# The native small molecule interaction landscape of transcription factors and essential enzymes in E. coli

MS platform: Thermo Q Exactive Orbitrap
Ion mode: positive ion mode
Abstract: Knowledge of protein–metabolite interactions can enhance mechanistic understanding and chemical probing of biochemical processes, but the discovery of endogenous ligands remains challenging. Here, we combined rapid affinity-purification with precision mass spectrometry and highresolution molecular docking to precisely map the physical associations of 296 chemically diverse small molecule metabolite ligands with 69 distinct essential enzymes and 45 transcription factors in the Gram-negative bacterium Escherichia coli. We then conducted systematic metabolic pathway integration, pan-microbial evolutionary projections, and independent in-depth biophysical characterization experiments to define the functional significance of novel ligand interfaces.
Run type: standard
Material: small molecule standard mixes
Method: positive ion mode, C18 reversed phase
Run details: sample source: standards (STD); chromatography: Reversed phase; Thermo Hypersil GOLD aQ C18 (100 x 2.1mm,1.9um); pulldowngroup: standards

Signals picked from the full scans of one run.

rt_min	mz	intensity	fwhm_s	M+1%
0.72	443.869	4.8e4	8	-
0.72	188.906	4.8e4	36	-
0.72	447.347	3.8e4	18	-
0.74	332.858	1.4e5	37	-
0.74	384.831	3.9e4	8	-
0.75	201.865	1.6e5	131	-
0.75	263.876	1.5e5	84	-
0.75	408.788	1.5e5	95	-
0.75	158.954	9.6e4	33	-
0.75	225.931	4.8e4	66	-
0.75	310.937	4.8e4	6	-
0.75	203.881	4.4e4	7	-
0.75	353.904	4.0e4	9	-
0.75	316.856	3.9e4	31	-
0.75	173.870	3.7e4	18	-
0.77	350.881	2.2e5	42	-
0.77	202.873	7.1e4	68	-
0.77	366.864	6.2e4	57	-
0.77	164.948	5.9e4	46	-
0.77	293.896	5.0e4	93	-
0.77	234.883	4.6e4	119	-
0.77	323.916	3.9e4	32	-
0.78	266.938	2.1e5	117	-
0.78	158.060	2.0e5	4	-
0.78	353.025	1.9e5	4	-
0.78	291.056	1.4e5	5	-
0.78	375.840	4.4e4	24	-
0.78	269.284	4.1e4	112	-
0.80	175.087	1.9e5	6	-
0.80	159.068	1.3e5	5	-
0.80	438.952	9.4e4	4	-
0.80	281.071	8.4e4	4	-
0.80	249.886	7.8e4	29	-
0.80	263.061	6.9e4	4	-
0.80	268.869	5.3e4	64	-
0.80	377.806	5.3e4	74	-
0.80	304.904	5.2e4	52	-
0.80	276.873	4.6e4	67	-
0.80	239.946	4.4e4	22	-
0.80	189.865	3.6e4	10	-
0.81	438.145	1.1e5	4	-
0.81	481.726	6.1e4	63	-
0.81	234.911	6.1e4	28	-
0.81	346.878	5.7e4	8	-
0.81	245.865	4.1e4	16	-
0.81	250.992	3.8e4	22	-
0.81	256.899	3.4e4	38	-
0.83	218.868	3.0e5	87	-
0.83	254.844	2.0e5	39	-
0.83	162.878	2.0e5	43	-
0.83	579.068	1.3e5	4	-
0.83	170.990	1.3e5	24	-
0.83	277.881	1.1e5	26	-
0.83	150.969	9.4e4	46	-
0.83	168.938	9.3e4	43	-
0.83	306.842	9.1e4	56	-
0.83	316.797	9.0e4	101	-
0.83	387.067	8.1e4	6	-
0.83	426.799	8.1e4	72	-
0.83	236.834	7.9e4	13	-
0.83	339.088	7.3e4	6	-
0.83	161.870	7.2e4	15	-
0.83	309.053	7.0e4	6	-
0.83	589.790	6.6e4	5	-
0.83	194.904	6.3e4	19	-
0.83	347.060	6.2e4	4	-
0.83	235.871	6.1e4	91	-
0.83	495.741	5.5e4	35	-
0.83	302.820	5.1e4	32	-
0.83	404.793	5.0e4	24	-
0.83	347.817	4.9e4	89	-
0.83	290.889	4.7e4	28	-
0.83	174.961	4.5e4	11	-
0.83	268.859	4.3e4	9	-
0.83	188.985	4.0e4	33	-
0.83	174.900	3.9e4	27	-
0.83	511.786	3.7e4	33	-
0.83	195.026	3.6e4	4	-
0.85	274.897	2.8e5	134	-
0.85	158.974	2.8e5	76	-
0.85	329.324	2.5e5	97	-
0.85	379.834	2.5e5	58	-
0.85	381.801	2.3e5	115	-
0.85	172.990	2.2e5	57	-
0.85	163.123	2.2e5	6	-
0.85	172.862	2.2e5	34	-
0.85	179.880	1.9e5	78	-
0.85	289.061	1.9e5	8	-
0.85	349.811	1.8e5	41	-
0.85	251.951	1.7e5	96	-
0.85	327.863	1.6e5	131	-
0.85	288.077	1.3e5	8	-
0.85	365.855	1.3e5	68	-
0.85	332.841	1.2e5	43	-
0.85	263.902	1.2e5	22	-
0.85	577.070	1.1e5	4	-
0.85	276.910	1.1e5	36	-
0.85	168.925	9.3e4	86	-
0.85	271.050	8.6e4	6	-
0.85	361.795	8.3e4	75	-
0.85	231.111	7.8e4	8	-
0.85	532.997	7.3e4	8	-
0.85	256.841	6.8e4	28	-
0.85	276.893	6.3e4	39	-
0.85	290.075	6.2e4	6	-
0.85	454.983	6.1e4	9	-
0.85	285.863	5.9e4	128	-
0.85	379.806	5.7e4	80	-
0.85	467.747	5.0e4	39	-
0.85	188.877	4.9e4	34	-
0.85	336.837	4.8e4	37	-
0.85	355.094	4.8e4	5	-
0.85	660.308	3.9e4	11	-
0.85	199.180	3.6e4	7	-
0.86	322.916	1.9e5	39	-
0.86	291.897	6.7e4	20	-
0.86	370.948	6.3e4	7	-
0.86	368.949	5.5e4	8	-
0.88	191.881	6.5e4	77	-
0.88	265.901	6.2e4	79	-
0.88	502.755	5.2e4	37	-
0.88	267.871	4.1e4	25	-
0.88	255.232	2.8e4	18	-
0.89	258.902	1.9e5	133	-
0.89	240.939	9.2e4	131	-
0.89	206.888	7.6e4	129	-
0.89	256.887	7.4e4	129	-
0.89	313.848	6.6e4	84	-
0.89	190.964	6.2e4	166	-
0.89	363.827	5.4e4	36	-
0.89	330.793	5.4e4	41	-
0.89	204.980	5.1e4	178	-
0.89	232.923	5.0e4	101	-
0.89	220.884	4.7e4	127	-
0.89	320.831	4.4e4	127	-
0.89	406.793	4.1e4	25	-
0.89	310.936	3.6e4	28	-
0.89	234.900	3.3e4	9	-
0.89	263.866	3.2e4	26	-
0.91	159.013	2.0e5	138	-
0.91	192.972	1.1e5	137	-
0.91	257.888	5.4e4	60	-
0.91	272.917	3.8e4	10	-
0.91	256.907	3.2e4	25	-
0.91	179.000	3.2e4	24	-
0.91	226.932	3.2e4	7	-
0.91	366.808	2.9e4	14	-
0.93	422.804	8.9e4	118	-
0.93	330.327	5.9e4	90	-
0.93	189.978	4.7e4	138	-
0.93	288.867	4.5e4	20	-
0.93	198.961	3.3e4	15	-
0.93	294.884	3.0e4	15	-
0.94	466.788	6.4e4	40	-
0.94	425.865	3.7e4	25	-
0.96	316.921	6.9e4	57	-
0.96	354.848	4.2e4	27	-
0.96	219.869	4.1e4	75	-
0.96	250.934	3.3e4	20	-
0.96	282.950	3.1e4	7	-
0.98	350.819	3.9e4	16	-
0.98	442.743	3.2e4	17	-
0.98	187.002	3.0e4	19	-
0.99	336.803	1.8e5	128	-
0.99	324.853	9.1e4	96	-
0.99	450.777	6.2e4	60	-
0.99	398.806	3.1e4	11	-
1.01	180.888	2.1e5	125	-
1.01	472.794	3.8e4	29	-
1.01	203.000	3.3e4	15	-
1.01	270.859	3.3e4	24	-
1.01	406.809	2.9e4	15	-
1.03	281.887	7.5e4	133	-
1.04	383.866	1.6e5	74	-
1.04	354.912	1.1e5	58	-
1.04	223.931	5.0e4	59	-
1.04	225.928	5.0e4	60	-
1.04	165.015	3.4e4	23	-
1.04	374.822	3.3e4	17	-
1.06	452.772	3.0e5	62	-
1.06	512.752	7.2e4	41	-
1.06	480.767	6.3e4	39	-
1.06	401.822	5.3e4	57	-
1.06	326.848	3.9e4	51	-
1.06	285.894	3.8e4	83	-
1.06	482.833	3.6e4	22	-
1.06	286.959	3.5e4	25	-
1.06	295.921	3.4e4	13	-
1.06	356.941	3.3e4	14	-
1.08	440.822	1.6e5	40	-
1.08	398.847	4.8e4	59	-
1.08	384.123	4.1e4	4	-
1.08	306.920	2.5e4	11	-
1.08	230.869	2.5e4	6	-
1.09	176.985	1.6e5	131	-
1.09	350.852	1.4e5	93	-
1.09	502.846	1.2e5	25	-
1.09	369.850	5.6e4	52	-
1.09	338.900	5.0e4	54	-
1.09	284.906	4.3e4	24	-
1.09	176.998	3.9e4	43	-
1.09	371.915	3.7e4	17	-
1.09	388.913	2.8e4	15	-
1.11	250.956	1.1e5	57	-
1.11	318.864	7.5e4	55	-
1.11	208.982	6.6e4	99	-
1.11	531.799	6.2e4	36	-
1.11	215.922	4.8e4	23	-
1.11	413.890	4.5e4	14	-
1.11	353.905	4.0e4	24	-
1.11	438.826	3.5e4	23	-
1.11	286.880	3.3e4	7	-
1.11	226.932	3.2e4	14	-
1.11	234.900	2.8e4	8	-
1.13	226.894	2.5e5	129	-
1.13	322.886	2.0e5	30	-
1.13	265.930	1.3e5	60	-
1.13	393.850	1.1e5	73	-
1.13	312.902	9.8e4	53	-
1.13	351.839	8.7e4	64	-
1.13	412.828	7.1e4	57	-
1.13	226.928	6.3e4	56	-
1.13	395.849	6.1e4	56	-
1.13	444.798	5.8e4	55	-
1.13	510.785	4.3e4	19	-
1.13	215.902	3.5e4	21	-
1.13	539.738	3.4e4	17	-
1.13	245.906	3.3e4	18	-
1.13	382.852	3.1e4	23	-
1.13	363.861	3.1e4	17	-
1.13	441.781	3.1e4	14	-
1.13	473.893	3.0e4	9	-
1.14	197.891	2.0e5	124	-
1.14	384.819	1.4e5	107	-
1.14	372.869	1.4e5	58	-
1.14	468.816	1.1e5	40	-
1.14	415.919	1.0e5	6	-
1.14	194.966	7.5e4	58	-
1.14	328.946	6.8e4	27	-
1.14	269.988	6.1e4	5	-
1.14	355.915	5.3e4	5	-
1.14	382.907	4.9e4	36	-
1.14	294.892	4.7e4	47	-
1.14	228.917	3.9e4	51	-
1.14	259.909	2.7e4	8	-
1.14	251.886	2.7e4	11	-
1.16	196.933	2.7e5	72	-
1.16	222.932	1.9e5	74	-
1.16	174.985	6.3e4	57	-
1.16	169.032	3.6e4	4	-
1.16	213.886	3.5e4	22	-
1.16	286.890	2.6e4	5	-
1.18	237.935	1.6e5	59	-
1.18	383.811	1.4e5	74	-
1.18	234.952	1.4e5	94	-
1.18	303.905	4.3e4	93	-
1.18	228.923	3.7e4	25	-
1.19	384.831	4.4e4	36	-
1.19	258.001	3.5e4	6	-
1.19	257.248	2.8e4	20	-
1.19	471.797	2.7e4	5	-
1.21	198.985	3.0e5	86	-
1.21	291.957	2.7e5	10	-
1.21	361.921	2.2e5	9	-
1.21	333.950	2.0e5	10	-
1.21	289.991	1.8e5	10	-
1.21	283.931	1.7e5	11	-
1.21	362.872	1.3e5	118	-
1.21	261.996	1.0e5	10	-
1.21	280.904	8.7e4	75	-
1.21	383.856	8.5e4	10	-
1.21	274.909	8.4e4	112	-
1.21	461.870	8.1e4	8	-
1.21	227.939	7.6e4	73	-
1.21	319.989	7.5e4	10	-
1.21	257.974	6.4e4	10	-
1.21	272.944	5.8e4	48	-
1.21	162.969	5.6e4	108	-
1.21	469.775	5.1e4	25	-
1.21	271.981	4.8e4	8	-
1.21	322.000	4.8e4	7	-
1.21	257.952	3.8e4	7	-
1.21	351.961	3.7e4	6	-
1.21	190.000	3.3e4	20	-
1.21	318.981	3.2e4	4	-
1.21	204.016	3.0e4	18	-
1.21	204.008	2.7e4	14	-
1.23	401.867	2.6e5	9	16
1.23	191.000	2.0e5	129	-
1.23	255.936	1.3e5	11	-
1.23	304.007	7.2e4	8	-
1.23	375.937	7.2e4	8	-
1.23	471.831	6.7e4	9	-
1.23	299.946	5.9e4	10	-
1.23	266.974	5.7e4	49	-
1.23	315.958	5.7e4	11	-
1.23	419.878	5.5e4	5	-
1.23	184.006	5.3e4	10	-
1.23	442.843	5.1e4	56	-
1.23	393.954	4.6e4	9	-
1.23	366.896	4.5e4	30	-
1.23	179.974	4.4e4	7	-
1.23	193.990	4.3e4	7	-
1.23	385.894	4.2e4	6	-
1.23	439.899	4.0e4	4	-
1.23	239.947	3.8e4	14	-
1.23	355.871	3.7e4	21	-
1.23	199.996	3.4e4	6	-
1.23	285.969	3.3e4	6	-
1.24	253.881	1.3e5	73	-
1.24	315.940	4.1e4	7	-
1.24	303.978	3.8e4	6	-
1.24	228.941	3.8e4	44	-
1.24	261.131	3.8e4	17	-
1.24	299.295	3.7e4	93	-
1.24	269.952	3.6e4	6	-
1.24	453.773	3.3e4	25	-
1.24	430.793	3.3e4	20	-
1.24	231.040	3.1e4	34	-
1.24	165.070	3.1e4	15	-
1.26	196.920	1.1e5	80	-
1.26	214.931	6.9e4	57	-
1.26	331.075	4.5e4	4	-
1.26	284.267	3.1e4	11	-
1.26	212.964	3.0e4	15	-
1.28	305.096	2.4e5	7	-
1.28	160.043	1.2e5	7	-
1.28	211.071	1.1e5	7	-
1.28	466.037	9.6e4	6	-
1.28	234.022	8.8e4	6	-
1.28	277.101	8.5e4	9	-
1.28	178.032	6.8e4	5	-
1.28	216.102	6.1e4	5	-
1.28	303.080	5.7e4	4	-
1.28	275.085	5.3e4	4	-
1.28	180.048	4.2e4	4	-
1.28	660.309	3.2e4	65	-
1.28	391.825	3.1e4	11	-
1.28	260.878	3.0e4	18	-
1.31	299.017	1.3e5	8	-
1.31	352.926	7.6e4	10	-
1.31	416.952	7.1e4	9	-
1.31	416.915	6.0e4	8	-
1.31	570.714	5.2e4	63	-
1.31	288.996	4.0e4	4	-
1.33	356.949	2.8e5	9	12
1.33	254.995	2.4e5	8	-
1.33	278.931	2.2e5	6	-
1.33	498.903	2.0e5	4	-
1.33	426.947	1.9e5	5	-
1.33	312.891	1.7e5	8	-
1.33	324.985	1.5e5	6	-
1.33	366.905	1.5e5	8	-
1.33	339.923	1.4e5	8	-
1.33	382.916	1.4e5	10	-
1.33	381.908	1.4e5	8	-
1.33	150.984	1.2e5	9	-
1.33	268.974	1.2e5	8	-
1.33	271.022	1.1e5	8	-
1.33	420.850	1.1e5	7	-
1.33	303.011	1.0e5	8	-
1.33	500.860	9.4e4	7	-
1.33	182.974	9.2e4	8	-
1.33	326.917	8.6e4	14	-
1.33	243.967	8.3e4	7	-
1.33	326.988	8.1e4	7	-
1.33	236.985	7.9e4	8	-
1.33	370.965	7.4e4	9	-
1.33	223.994	7.1e4	5	-
1.33	275.017	7.0e4	6	-
1.33	211.018	6.8e4	7	-
1.33	165.000	6.7e4	8	-
1.33	360.987	6.6e4	7	-
1.33	350.889	6.6e4	7	-
1.33	312.966	6.5e4	6	-
1.33	386.910	6.5e4	6	-
1.33	184.970	6.3e4	67	-
1.33	506.884	6.1e4	6	-
1.33	284.971	5.4e4	4	-
1.33	225.956	5.2e4	4	-
1.33	477.925	5.0e4	4	-
1.33	456.875	4.9e4	7	-
1.33	454.907	4.9e4	7	-
1.33	182.981	4.8e4	6	-
1.33	366.934	4.7e4	6	-
1.33	453.862	4.6e4	14	-
1.33	432.943	4.5e4	4	-
1.33	268.003	4.1e4	4	-
1.33	438.864	3.7e4	5	-
1.33	200.985	3.5e4	4	-
1.33	321.924	3.3e4	4	-
1.34	508.903	2.4e5	5	-
1.34	430.942	2.2e5	5	-
1.34	272.969	2.2e5	7	-
1.34	254.959	2.2e5	7	13
1.34	248.968	2.2e5	115	-
1.34	286.967	1.9e5	7	-
1.34	332.949	1.9e5	7	-
1.34	257.024	1.8e5	8	-
1.34	362.932	1.8e5	10	-
